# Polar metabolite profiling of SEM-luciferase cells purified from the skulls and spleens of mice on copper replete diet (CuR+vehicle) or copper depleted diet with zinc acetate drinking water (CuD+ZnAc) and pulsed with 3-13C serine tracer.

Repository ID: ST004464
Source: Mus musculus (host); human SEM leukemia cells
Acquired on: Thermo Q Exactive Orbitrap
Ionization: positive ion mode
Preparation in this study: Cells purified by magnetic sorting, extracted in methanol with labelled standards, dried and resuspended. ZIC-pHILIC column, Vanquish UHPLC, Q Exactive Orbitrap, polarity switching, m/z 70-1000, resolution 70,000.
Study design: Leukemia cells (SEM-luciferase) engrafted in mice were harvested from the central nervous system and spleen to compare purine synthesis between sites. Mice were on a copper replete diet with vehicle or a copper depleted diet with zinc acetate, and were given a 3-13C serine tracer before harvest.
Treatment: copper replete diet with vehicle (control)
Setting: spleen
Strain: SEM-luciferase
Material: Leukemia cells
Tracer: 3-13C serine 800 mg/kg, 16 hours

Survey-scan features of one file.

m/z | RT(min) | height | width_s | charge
187.180 | 4.67 | 1.7e5 | 23 | -
299.150 | 4.67 | 1.6e5 | 49 | -
814.655 | 4.67 | 1.5e5 | 11 | -
289.063 | 4.67 | 1.3e5 | 18 | -
140.068 | 4.69 | 8.0e5 | 16 | -
344.212 | 4.69 | 5.6e5 | 19 | 1
303.064 | 4.69 | 2.4e5 | 18 | -
227.136 | 4.69 | 2.2e5 | 32 | -
98.096 | 4.69 | 2.0e5 | 22 | -
216.193 | 4.69 | 1.1e5 | 6 | -
300.190 | 4.71 | 4.0e5 | 26 | -
830.427 | 4.71 | 3.5e5 | 39 | 1
577.380 | 4.71 | 2.9e5 | 25 | -
74.060 | 4.71 | 2.7e5 | 33 | -
192.138 | 4.71 | 2.7e5 | 48 | -
313.132 | 4.71 | 2.2e5 | 71 | -
380.318 | 4.71 | 2.1e5 | 48 | -
242.171 | 4.71 | 1.9e5 | 77 | -
230.171 | 4.71 | 1.7e5 | 10 | -
152.070 | 4.71 | 1.6e5 | 18 | -
337.315 | 4.71 | 1.4e5 | 16 | -
130.086 | 4.73 | 5.5e5 | 39 | -
222.094 | 4.73 | 3.0e5 | 18 | -
113.071 | 4.73 | 2.5e5 | 25 | -
152.034 | 4.73 | 1.9e5 | 87 | -
780.558 | 4.73 | 1.9e5 | 30 | -
152.056 | 4.73 | 1.7e5 | 5 | -
129.104 | 4.75 | 6.4e5 | 5 | -
496.909 | 4.75 | 1.9e5 | 36 | -
163.132 | 4.75 | 1.5e5 | 39 | -
297.123 | 4.77 | 1.8e5 | 61 | -
130.061 | 4.77 | 1.5e5 | 51 | -
184.073 | 4.77 | 1.5e5 | 14 | -
336.297 | 4.77 | 1.2e5 | 10 | -
118.093 | 4.79 | 1.1e6 | 10 | -
200.175 | 4.79 | 6.5e5 | 15 | -
112.050 | 4.79 | 6.2e5 | 22 | -
118.074 | 4.79 | 5.1e5 | 10 | -
708.454 | 4.79 | 3.4e5 | 152 | -
468.361 | 4.79 | 2.3e5 | 58 | -
109.101 | 4.79 | 1.7e5 | 28 | -
302.232 | 4.79 | 1.5e5 | 11 | -
142.122 | 4.79 | 1.2e5 | 7 | -
118.051 | 4.81 | 1.2e6 | 13 | -
118.095 | 4.81 | 7.7e5 | 13 | -
844.408 | 4.81 | 7.2e5 | 56 | -
621.406 | 4.81 | 2.4e5 | 41 | -
420.297 | 4.81 | 1.6e5 | 7 | -
175.109 | 4.81 | 1.5e5 | 11 | -
333.286 | 4.81 | 1.3e5 | 52 | -
238.085 | 4.81 | 1.1e5 | 15 | -
424.341 | 4.83 | 2.2e5 | 24 | -
366.281 | 4.83 | 1.7e5 | 59 | -
158.082 | 4.83 | 1.6e5 | 9 | -
305.146 | 4.83 | 1.5e5 | 6 | -
370.313 | 4.83 | 1.5e5 | 48 | -
86.060 | 4.83 | 1.3e5 | 10 | -
273.246 | 4.83 | 1.2e5 | 65 | -
221.108 | 4.83 | 1.1e5 | 8 | -
172.106 | 4.84 | 1.9e5 | 24 | -
261.123 | 4.84 | 1.9e5 | 70 | -
242.207 | 4.84 | 1.5e5 | 51 | -
118.121 | 4.86 | 9.4e5 | 15 | -
129.104 | 4.86 | 6.7e5 | 15 | -
332.317 | 4.86 | 1.8e5 | 8 | -
200.183 | 4.86 | 1.6e5 | 32 | -
103.054 | 4.86 | 1.3e5 | 17 | -
159.149 | 4.86 | 1.2e5 | 6 | -
192.159 | 4.88 | 2.4e5 | 13 | -
533.354 | 4.88 | 2.2e5 | 76 | -
831.881 | 4.88 | 1.8e5 | 7 | -
267.188 | 4.88 | 1.8e5 | 30 | -
189.067 | 4.88 | 1.3e5 | 17 | -
261.061 | 4.88 | 1.3e5 | 55 | -
118.065 | 4.90 | 8.7e5 | 9 | -
815.435 | 4.90 | 2.7e5 | 13 | -
193.001 | 4.90 | 1.3e5 | 9 | -
419.091 | 4.90 | 1.2e5 | 14 | -
244.148 | 4.90 | 1.2e5 | 7 | -
237.101 | 4.90 | 1.0e5 | 18 | -
152.054 | 4.92 | 1.2e6 | 24 | -
159.091 | 4.92 | 1.1e6 | 21 | -
144.080 | 4.92 | 9.8e5 | 24 | 1
170.059 | 4.92 | 4.0e5 | 21 | -
506.224 | 4.92 | 2.5e5 | 70 | -
143.072 | 4.92 | 2.4e5 | 25 | -
152.062 | 4.92 | 1.6e5 | 15 | -
156.065 | 4.92 | 1.5e5 | 28 | -
160.075 | 4.92 | 1.4e5 | 13 | -
132.080 | 4.94 | 4.9e5 | 18 | -
97.076 | 4.94 | 4.9e5 | 10 | -
267.076 | 4.94 | 2.4e5 | 60 | -
206.093 | 4.94 | 1.8e5 | 16 | -
152.070 | 4.94 | 1.6e5 | 66 | -
204.131 | 4.94 | 1.5e5 | 14 | -
192.086 | 4.94 | 1.5e5 | 15 | -
702.505 | 4.94 | 1.3e5 | 65 | -
356.263 | 4.94 | 1.2e5 | 10 | -
381.152 | 4.94 | 1.2e5 | 47 | -
127.072 | 4.94 | 1.1e5 | 10 | -
